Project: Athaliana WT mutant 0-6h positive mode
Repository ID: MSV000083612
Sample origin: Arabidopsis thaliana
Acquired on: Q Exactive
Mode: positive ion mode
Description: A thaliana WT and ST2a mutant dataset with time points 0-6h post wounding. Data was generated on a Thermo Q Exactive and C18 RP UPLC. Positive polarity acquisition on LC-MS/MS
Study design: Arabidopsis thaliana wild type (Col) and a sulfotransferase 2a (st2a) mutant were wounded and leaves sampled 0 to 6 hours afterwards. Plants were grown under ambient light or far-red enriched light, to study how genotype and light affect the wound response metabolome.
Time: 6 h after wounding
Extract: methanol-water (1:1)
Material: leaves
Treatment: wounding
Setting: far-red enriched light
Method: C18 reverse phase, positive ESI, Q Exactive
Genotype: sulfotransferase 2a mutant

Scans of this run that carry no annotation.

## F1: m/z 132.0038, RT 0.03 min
122.0194 [100%]
99.0036 [65%]
97.0080 [33%]
90.9037 [9%]
80.9931 [8%]
78.9976 [17%]
61.0113 [20%]
60.9871 [14%]

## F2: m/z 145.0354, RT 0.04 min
122.0194 [100%]
121.9663 [8%]
99.0445 [8%]
97.0080 [36%]
93.0371 [24%]
84.9602 [4%]
78.9976 [17%]
75.0266 [10%]
62.9297 [7%]
60.9871 [11%]

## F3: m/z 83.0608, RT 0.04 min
83.0609 [100%]
56.0502 [15%]
55.0550 [9%]

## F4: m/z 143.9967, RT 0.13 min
102.9706 [13%]
84.9602 [100%]
56.9654 [10%]

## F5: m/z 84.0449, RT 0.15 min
84.0449 [100%]
56.0502 [20%]

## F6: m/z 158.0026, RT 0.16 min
129.9790 [15%]
125.0027 [75%]
111.9686 [41%]
106.9923 [26%]
97.0080 [100%]
88.9529 [9%]
78.9976 [31%]
70.9424 [20%]
60.9871 [5%]
54.9476 [22%]

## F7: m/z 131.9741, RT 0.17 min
122.0194 [100%]
99.0036 [67%]
97.0080 [32%]
90.9037 [6%]
80.9931 [7%]
78.9976 [19%]
72.9377 [5%]
61.0113 [22%]
60.9871 [15%]

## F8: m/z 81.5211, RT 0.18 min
79.0549 [16%]
79.0184 [5%]
71.0058 [4%]
56.9655 [100%]
54.9915 [4%]

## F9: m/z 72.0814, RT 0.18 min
72.0814 [100%]
57.0580 [10%]
55.0549 [25%]
55.0185 [3%]

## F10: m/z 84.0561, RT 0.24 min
84.0561 [100%]
56.0501 [39%]

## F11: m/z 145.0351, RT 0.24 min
122.0194 [100%]
121.9662 [7%]
99.0444 [6%]
97.0080 [32%]
93.0370 [16%]
78.9976 [16%]
75.0266 [11%]
62.9297 [6%]
60.9871 [12%]

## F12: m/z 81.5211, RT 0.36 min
79.0547 [15%]
56.9654 [100%]

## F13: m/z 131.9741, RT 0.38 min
122.0193 [100%]
99.0036 [74%]
97.0080 [35%]
90.9037 [9%]
80.9932 [6%]
78.9976 [17%]
68.0501 [4%]
61.0113 [22%]
60.9871 [11%]

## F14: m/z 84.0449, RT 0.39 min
84.0449 [100%]
56.0501 [20%]

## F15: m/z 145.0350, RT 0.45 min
122.0194 [100%]
121.9662 [7%]
99.0444 [6%]
97.0079 [28%]
93.0370 [18%]
78.9976 [15%]
75.0266 [12%]
62.9297 [7%]
60.9871 [13%]

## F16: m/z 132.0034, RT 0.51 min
122.0194 [100%]
99.0036 [72%]
97.0080 [37%]
90.9036 [8%]
80.9932 [6%]
78.9975 [21%]
61.0113 [27%]
60.9871 [13%]

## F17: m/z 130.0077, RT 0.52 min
120.0237 [17%]
107.0011 [5%]
97.0080 [100%]
88.9530 [10%]
84.0449 [4%]
78.9975 [21%]
68.9527 [5%]
60.9871 [12%]

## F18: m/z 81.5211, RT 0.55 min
79.0548 [14%]
67.5104 [25%]
58.5053 [9%]
56.9654 [100%]
54.5936 [4%]
54.1677 [4%]
51.4065 [5%]

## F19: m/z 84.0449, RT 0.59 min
84.0449 [100%]
56.0501 [21%]

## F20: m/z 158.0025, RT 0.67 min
129.9789 [14%]
125.0026 [84%]
111.9686 [40%]
106.9922 [31%]
97.0080 [100%]
88.9528 [8%]
78.9975 [36%]
70.9424 [21%]
63.0027 [4%]
60.9870 [5%]
54.9475 [19%]

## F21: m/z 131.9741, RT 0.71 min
122.0194 [100%]
99.0036 [75%]
97.0080 [36%]
90.9036 [8%]
80.9932 [5%]
78.9976 [18%]
72.9377 [4%]
61.0113 [20%]
60.9871 [12%]

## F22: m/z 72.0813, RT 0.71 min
72.0813 [100%]
57.0579 [11%]
55.0549 [30%]
55.0185 [3%]

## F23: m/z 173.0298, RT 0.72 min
150.0141 [90%]
149.9615 [5%]
149.9402 [24%]
132.0036 [18%]
131.9297 [9%]
122.0193 [100%]
99.0036 [52%]
97.0079 [14%]
90.9036 [45%]
80.9931 [6%]
78.9975 [10%]
67.9354 [5%]
67.0549 [6%]
60.9871 [6%]

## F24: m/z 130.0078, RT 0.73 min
120.0237 [12%]
107.0010 [4%]
97.0080 [100%]
88.9530 [9%]
78.9976 [21%]
60.9871 [9%]

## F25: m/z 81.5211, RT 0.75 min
79.0549 [7%]
56.9654 [100%]
53.0392 [4%]

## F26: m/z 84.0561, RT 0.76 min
84.0561 [100%]
56.0501 [37%]

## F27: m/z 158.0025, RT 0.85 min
129.9789 [14%]
125.0026 [78%]
111.9686 [38%]
106.9922 [30%]
97.0080 [100%]
88.9528 [8%]
78.9975 [37%]
70.9423 [19%]
60.9871 [5%]
54.9475 [20%]

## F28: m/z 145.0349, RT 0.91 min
122.0193 [100%]
121.9662 [7%]
99.0443 [7%]
97.0080 [33%]
93.0370 [18%]
78.9975 [14%]
75.0266 [12%]
62.9296 [6%]
60.9871 [10%]

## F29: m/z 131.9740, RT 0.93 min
122.0193 [100%]
99.0036 [64%]
97.0080 [33%]
90.9036 [7%]
80.9932 [6%]
78.9975 [16%]
61.0113 [22%]
60.9871 [13%]

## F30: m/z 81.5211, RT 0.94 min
79.0547 [13%]
56.9654 [100%]

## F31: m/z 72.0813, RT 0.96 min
72.0813 [100%]
57.0579 [11%]
55.0549 [32%]
55.0185 [3%]
53.0392 [1%]

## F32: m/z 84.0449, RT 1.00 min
84.0449 [100%]
56.0501 [22%]

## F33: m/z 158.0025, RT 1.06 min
129.9789 [15%]
125.0026 [83%]
111.9685 [41%]
106.9922 [30%]
97.0080 [100%]
88.9528 [8%]
78.9975 [38%]
70.9424 [19%]
60.9870 [8%]
54.9475 [18%]

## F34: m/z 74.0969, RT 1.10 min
74.0970 [100%]
57.0341 [16%]
56.0501 [57%]

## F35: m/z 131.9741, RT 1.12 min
122.0194 [100%]
104.0088 [4%]
99.0036 [71%]
97.0080 [41%]
90.9037 [7%]
80.9931 [7%]
78.9976 [22%]
68.0501 [4%]
61.0113 [27%]
60.9871 [15%]

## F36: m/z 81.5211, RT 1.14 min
79.0547 [9%]
56.9654 [100%]

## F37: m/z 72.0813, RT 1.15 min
72.0814 [100%]
57.0579 [11%]
55.0549 [32%]
55.0185 [4%]

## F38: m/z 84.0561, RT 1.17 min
84.0561 [100%]
56.0501 [34%]

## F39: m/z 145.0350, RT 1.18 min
122.0193 [100%]
121.9662 [9%]
99.0444 [7%]
97.0079 [35%]
93.0370 [20%]
78.9975 [17%]
75.0266 [8%]
62.9297 [7%]
60.9871 [11%]

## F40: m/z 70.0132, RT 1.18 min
68.2109 [18%]
67.5104 [21%]
56.9654 [100%]
56.1438 [18%]
55.3672 [19%]
51.8521 [19%]

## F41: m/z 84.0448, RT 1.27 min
84.0449 [100%]
67.0548 [1%]
56.0501 [19%]

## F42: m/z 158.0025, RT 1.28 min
129.9789 [16%]
125.0026 [79%]
111.9686 [45%]
106.9922 [27%]
97.0080 [100%]
88.9527 [8%]
78.9975 [34%]
70.9423 [20%]
63.0027 [4%]
60.9871 [6%]
54.9475 [23%]

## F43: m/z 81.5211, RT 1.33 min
79.0548 [10%]
67.5105 [22%]
58.5053 [12%]
56.9654 [100%]

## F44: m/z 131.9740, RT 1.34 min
122.0194 [100%]
99.0036 [77%]
97.0080 [35%]
90.9037 [10%]
78.9976 [19%]
61.0113 [26%]
60.9871 [15%]

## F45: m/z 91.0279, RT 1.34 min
72.9377 [17%]
68.0122 [5%]
65.0392 [8%]
56.9654 [100%]

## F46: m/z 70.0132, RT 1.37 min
67.5105 [23%]
62.5038 [19%]
56.9654 [100%]
51.3348 [18%]

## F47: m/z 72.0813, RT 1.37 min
72.0814 [100%]
57.0579 [11%]
55.0549 [33%]
55.0185 [3%]
53.0393 [1%]

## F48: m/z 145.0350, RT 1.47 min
122.0194 [100%]
121.9662 [7%]
99.0444 [7%]
97.0080 [32%]
93.0370 [20%]
78.9975 [14%]
75.0266 [10%]
62.9296 [5%]
60.9871 [8%]

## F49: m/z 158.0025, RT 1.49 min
129.9789 [14%]
125.0026 [74%]
111.9686 [42%]
106.9922 [27%]
97.0080 [100%]
88.9527 [8%]
78.9975 [31%]
70.9424 [22%]
54.9475 [20%]

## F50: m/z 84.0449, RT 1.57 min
84.0449 [100%]
56.0501 [21%]

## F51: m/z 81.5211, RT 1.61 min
79.0547 [12%]
56.9654 [100%]

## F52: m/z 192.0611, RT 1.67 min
146.0297 [16%]
132.9026 [7%]
128.0193 [100%]
123.0139 [4%]
118.0350 [11%]
110.0089 [9%]
105.0036 [33%]
100.0247 [41%]
86.9931 [30%]
84.9602 [5%]
82.0143 [13%]
68.9827 [19%]

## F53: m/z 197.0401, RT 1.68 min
179.1065 [7%]
146.0297 [16%]
133.1012 [4%]
128.0193 [100%]
123.0139 [4%]
118.0350 [12%]
110.0089 [10%]
105.0035 [32%]
100.0247 [40%]
86.9932 [30%]
82.0143 [11%]
68.9827 [15%]

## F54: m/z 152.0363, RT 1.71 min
148.0272 [7%]
130.0168 [100%]
120.0325 [6%]
112.0065 [37%]
107.0011 [23%]
102.0222 [61%]
88.9907 [70%]
84.0118 [58%]
70.9803 [92%]

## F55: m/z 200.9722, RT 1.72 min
200.9728 [17%]
190.9886 [32%]
183.0077 [9%]
174.0072 [7%]
162.9937 [64%]
153.0094 [19%]
144.9830 [8%]
134.9989 [58%]
131.9968 [7%]
116.9885 [13%]
105.0035 [7%]
102.9705 [17%]
84.9602 [100%]
56.9654 [21%]

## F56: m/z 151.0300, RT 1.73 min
129.0199 [91%]
128.0193 [19%]
111.0097 [40%]
106.0043 [19%]
101.0279 [10%]
101.0255 [54%]
100.0247 [17%]
87.9940 [67%]
86.9932 [25%]
83.0175 [9%]
83.0151 [67%]
82.0143 [17%]
69.9835 [100%]
68.9827 [36%]

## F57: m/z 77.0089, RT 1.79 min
77.0089 [59%]
68.4670 [5%]
64.7302 [6%]
58.9984 [86%]
58.9614 [51%]
56.9654 [100%]

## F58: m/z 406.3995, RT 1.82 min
250.9382 [26%]
234.9609 [14%]
232.9277 [66%]
216.9503 [23%]
214.9170 [10%]
204.9330 [19%]
194.9487 [9%]
186.9226 [6%]
176.9382 [49%]
158.9276 [41%]
130.9328 [16%]
102.9705 [12%]
84.9602 [100%]
56.9655 [7%]

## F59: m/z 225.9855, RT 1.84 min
220.9807 [100%]
202.9701 [25%]
192.9860 [36%]
185.0406 [10%]
164.9912 [85%]
162.0074 [9%]
155.0068 [28%]
146.9805 [14%]
136.9963 [89%]
118.9859 [16%]
102.9706 [9%]
91.0546 [11%]
84.9602 [68%]
56.9654 [15%]

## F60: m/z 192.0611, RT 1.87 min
146.0297 [11%]
132.9027 [8%]
128.0193 [100%]
118.0350 [6%]
110.0089 [19%]
105.0035 [19%]
100.0247 [38%]
86.9932 [35%]
84.9602 [4%]
82.0143 [22%]
68.9827 [33%]

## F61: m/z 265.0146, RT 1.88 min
218.9834 [100%]
200.9728 [28%]
190.9886 [38%]
172.9780 [10%]
162.9937 [37%]
144.9831 [16%]
134.9988 [30%]
126.9727 [6%]
116.9885 [25%]
98.9781 [12%]

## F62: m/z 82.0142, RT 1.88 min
82.0143 [7%]
71.0297 [100%]
62.0244 [36%]
56.9654 [15%]

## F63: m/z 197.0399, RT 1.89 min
146.0296 [9%]
128.0193 [100%]
110.0089 [26%]
105.0035 [14%]
100.0247 [32%]
86.9932 [36%]
82.0143 [32%]
68.9827 [51%]

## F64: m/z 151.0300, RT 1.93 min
129.0199 [76%]
128.0193 [14%]
111.0097 [37%]
110.0089 [7%]
106.0043 [18%]
101.0255 [50%]
100.0247 [15%]
87.9940 [64%]
86.9932 [22%]
83.0175 [9%]
83.0151 [68%]
82.0143 [19%]
69.9835 [100%]
68.9827 [37%]

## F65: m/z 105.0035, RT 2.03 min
105.0035 [56%]
86.9932 [100%]
68.9827 [72%]

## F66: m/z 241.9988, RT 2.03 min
218.9834 [100%]
200.9728 [27%]
190.9885 [36%]
172.9780 [9%]
162.9936 [54%]
153.0093 [10%]
144.9831 [12%]
134.9988 [45%]
116.9885 [20%]
98.9781 [7%]
84.9601 [9%]

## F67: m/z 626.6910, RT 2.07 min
290.8468 [10%]
206.8857 [97%]
122.9246 [100%]

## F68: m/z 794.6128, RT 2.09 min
290.8467 [36%]
206.8856 [100%]
122.9246 [95%]

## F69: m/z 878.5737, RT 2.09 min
290.8469 [50%]
206.8857 [100%]
122.9246 [92%]

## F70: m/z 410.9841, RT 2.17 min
410.9852 [35%]
318.9377 [86%]
275.0606 [13%]
263.0612 [9%]
239.0608 [6%]
231.0290 [5%]
230.9219 [100%]
226.9834 [9%]
224.9859 [27%]
221.0505 [9%]
181.9619 [5%]
157.0346 [8%]
119.0187 [5%]
101.0084 [5%]

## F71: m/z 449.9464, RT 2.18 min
341.9610 [8%]
331.0916 [9%]
267.3176 [6%]
222.9878 [100%]
217.0658 [29%]
203.0332 [11%]
195.9770 [9%]
181.9609 [11%]
142.0173 [18%]
96.8607 [6%]
84.0447 [9%]
82.9429 [6%]
78.9189 [7%]
56.9654 [7%]

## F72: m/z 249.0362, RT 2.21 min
207.0347 [7%]
189.0242 [51%]
161.0293 [27%]
159.0137 [8%]
155.0186 [6%]
147.0137 [73%]
143.0188 [46%]
137.0294 [8%]
131.0189 [18%]
129.0033 [43%]
119.0190 [100%]
113.0084 [6%]
105.0035 [5%]
101.0086 [65%]

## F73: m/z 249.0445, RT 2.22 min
249.0452 [22%]
189.0242 [55%]
173.0291 [6%]
161.0293 [31%]
159.0135 [7%]
155.0187 [6%]
147.0137 [78%]
143.0188 [49%]
131.0189 [19%]
129.0032 [50%]
119.0190 [100%]
113.0086 [7%]
101.0087 [75%]
82.9982 [5%]

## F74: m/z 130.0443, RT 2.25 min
86.0322 [5%]
85.0482 [100%]
84.0449 [30%]
57.0534 [5%]

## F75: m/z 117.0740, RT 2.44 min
117.0741 [16%]
71.0690 [100%]
70.0657 [29%]

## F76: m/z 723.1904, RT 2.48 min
441.0920 [10%]
399.0797 [6%]
381.0799 [100%]
261.0278 [22%]
219.0176 [15%]
201.0070 [24%]
182.9971 [6%]
170.9968 [9%]
143.0013 [7%]
128.9860 [15%]
116.9861 [10%]
110.9755 [9%]
98.9756 [33%]
56.9654 [6%]

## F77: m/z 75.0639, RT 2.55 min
75.0639 [57%]
67.3778 [5%]
66.2069 [5%]
58.0294 [100%]
57.0535 [53%]
57.0453 [62%]
57.0340 [8%]
52.7816 [4%]

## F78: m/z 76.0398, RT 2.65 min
76.0399 [100%]
59.0498 [9%]
58.0658 [14%]
58.0294 [33%]

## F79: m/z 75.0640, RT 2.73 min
75.0639 [76%]
73.2982 [5%]
69.8236 [5%]
69.1693 [8%]
68.0732 [6%]
60.6915 [5%]
58.0532 [10%]
58.0294 [100%]
57.0535 [71%]
57.0454 [70%]
57.0341 [9%]
56.9654 [20%]
55.3469 [6%]

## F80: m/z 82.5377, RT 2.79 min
71.0297 [100%]
62.0245 [26%]
55.0549 [4%]

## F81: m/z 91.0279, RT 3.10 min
72.9377 [22%]
68.0122 [9%]
65.0392 [15%]
61.0290 [4%]
59.0069 [7%]
56.9654 [100%]

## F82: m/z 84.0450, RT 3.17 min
84.0449 [100%]
56.0501 [22%]

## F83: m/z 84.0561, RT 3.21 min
84.0561 [100%]
56.0501 [36%]

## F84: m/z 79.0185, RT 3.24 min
79.0217 [10%]
76.5157 [5%]
67.5105 [26%]
63.9984 [8%]
58.5052 [10%]
56.9654 [100%]

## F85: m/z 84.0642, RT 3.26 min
56.0501 [100%]

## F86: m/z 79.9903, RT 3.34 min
75.1555 [33%]
74.3484 [30%]
73.8289 [32%]
63.0003 [100%]
58.9615 [66%]
57.2297 [36%]
54.5507 [35%]
53.0392 [66%]

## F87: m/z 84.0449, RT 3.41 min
84.0449 [100%]
67.0549 [1%]
56.0501 [24%]

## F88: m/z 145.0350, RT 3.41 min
127.0389 [4%]
122.0194 [100%]
121.9662 [12%]
99.0444 [18%]
97.0080 [32%]
93.0370 [36%]
84.9602 [5%]
78.9976 [16%]
75.0266 [21%]
71.0498 [5%]
62.9297 [11%]
60.9871 [12%]
56.9654 [4%]

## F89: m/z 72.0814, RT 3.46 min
72.0814 [100%]
57.0579 [21%]
56.0501 [3%]
55.0549 [69%]

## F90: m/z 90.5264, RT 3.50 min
79.0184 [11%]
70.0131 [5%]
56.9654 [100%]

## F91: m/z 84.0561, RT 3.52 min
84.0561 [100%]
56.0501 [34%]
